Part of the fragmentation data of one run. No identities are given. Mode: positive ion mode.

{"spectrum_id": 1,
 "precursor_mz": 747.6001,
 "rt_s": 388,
 "data": [[184.0733, 0.95], [185.0771, 0.12], [308.2932, 0.06], [340.2939, 0.04], [603.5369, 0.07], [604.5359, 1.00], [605.5465, 0.04], [606.5423, 0.12], [730.5352, 0.03], [730.5616, 0.06]]}

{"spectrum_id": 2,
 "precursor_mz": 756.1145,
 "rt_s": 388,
 "data": [[184.0725, 1.00], [250.2563, 0.06], [262.2491, 0.10], [280.2628, 0.04], [361.2778, 0.04], [558.4973, 0.07], [558.5309, 0.23], [572.4877, 0.11], [575.5051, 0.06], [576.5281, 0.34], [597.5038, 0.04], [614.5314, 0.04], [695.4540, 0.08], [696.4518, 0.03], [696.4779, 0.03], [697.4951, 0.06], [731.5975, 0.06], [732.5381, 0.17], [732.5628, 0.05], [733.5596, 0.14], [734.5558, 0.30], [735.5724, 0.12], [735.6014, 0.05], [738.5347, 0.03], [738.5778, 0.34], [738.6059, 0.20], [753.5843, 0.03], [754.4989, 0.11], [754.5377, 0.09]]}

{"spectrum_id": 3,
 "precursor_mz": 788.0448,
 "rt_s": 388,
 "data": [[184.0729, 0.48], [185.0747, 0.10], [339.2917, 0.03], [603.5328, 1.00]]}

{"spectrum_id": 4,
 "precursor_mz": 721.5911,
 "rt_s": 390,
 "data": [[184.0731, 0.44], [185.0756, 0.09], [285.2422, 0.32], [286.2456, 0.26], [313.2738, 0.35], [314.2774, 0.31], [523.4706, 0.23], [524.4742, 1.00], [541.4792, 0.06], [542.4863, 0.24], [580.5375, 0.05], [704.5394, 0.04]]}

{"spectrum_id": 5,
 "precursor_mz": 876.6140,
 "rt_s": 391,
 "data": [[184.0705, 0.05], [262.2551, 0.07], [264.2683, 0.08], [339.2895, 0.04], [573.5167, 0.07], [577.5104, 0.07], [598.5927, 0.12], [603.5408, 0.07], [616.6031, 0.20], [634.6219, 0.04], [690.6571, 0.03], [691.6508, 0.19], [759.5766, 0.12], [778.6561, 1.00], [796.6613, 0.26], [796.7053, 0.03], [818.5936, 0.06]]}

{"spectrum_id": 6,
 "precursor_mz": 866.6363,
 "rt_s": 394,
 "data": [[184.0728, 0.12], [681.5789, 0.64], [725.5453, 0.05], [808.5814, 1.00]]}

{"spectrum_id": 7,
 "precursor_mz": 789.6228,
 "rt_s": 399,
 "data": [[184.0740, 0.27], [604.5368, 0.19], [731.6033, 1.00], [789.6213, 0.45]]}

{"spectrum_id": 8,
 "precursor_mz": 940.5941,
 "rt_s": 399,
 "data": [[184.0737, 0.10], [746.5690, 1.00], [808.6648, 0.10], [826.6754, 0.05], [906.6251, 0.04], [940.5922, 0.27]]}

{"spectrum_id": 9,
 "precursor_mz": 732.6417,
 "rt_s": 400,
 "data": [[124.9999, 0.07], [184.0734, 1.00], [185.0760, 0.39], [714.5977, 0.11], [730.2562, 0.07]]}

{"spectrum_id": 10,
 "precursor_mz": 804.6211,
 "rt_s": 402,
 "data": [[184.0730, 0.15], [605.5486, 0.11], [619.5649, 0.82], [663.5351, 0.06], [746.5679, 1.00]]}

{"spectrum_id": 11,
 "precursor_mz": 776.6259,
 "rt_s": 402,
 "data": [[184.0733, 0.29], [339.2902, 0.05], [340.2948, 0.04], [385.2740, 0.16], [386.2770, 0.31], [387.2802, 0.21], [390.2779, 0.10], [391.2802, 0.13], [392.2843, 0.07], [591.5693, 0.34], [635.5280, 0.19], [718.5739, 1.00]]}

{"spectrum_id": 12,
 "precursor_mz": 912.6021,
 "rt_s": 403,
 "data": [[184.0733, 0.12], [718.5736, 1.00], [832.6572, 0.14], [912.6024, 0.23]]}

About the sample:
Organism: Mus musculus
Run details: genotype: db/+ heterozygote; time: 36 weeks of age; method: QTOF positive mode; material: sciatic nerve; treatment: control diet; strain: BKS (C57BLKS/J)
Data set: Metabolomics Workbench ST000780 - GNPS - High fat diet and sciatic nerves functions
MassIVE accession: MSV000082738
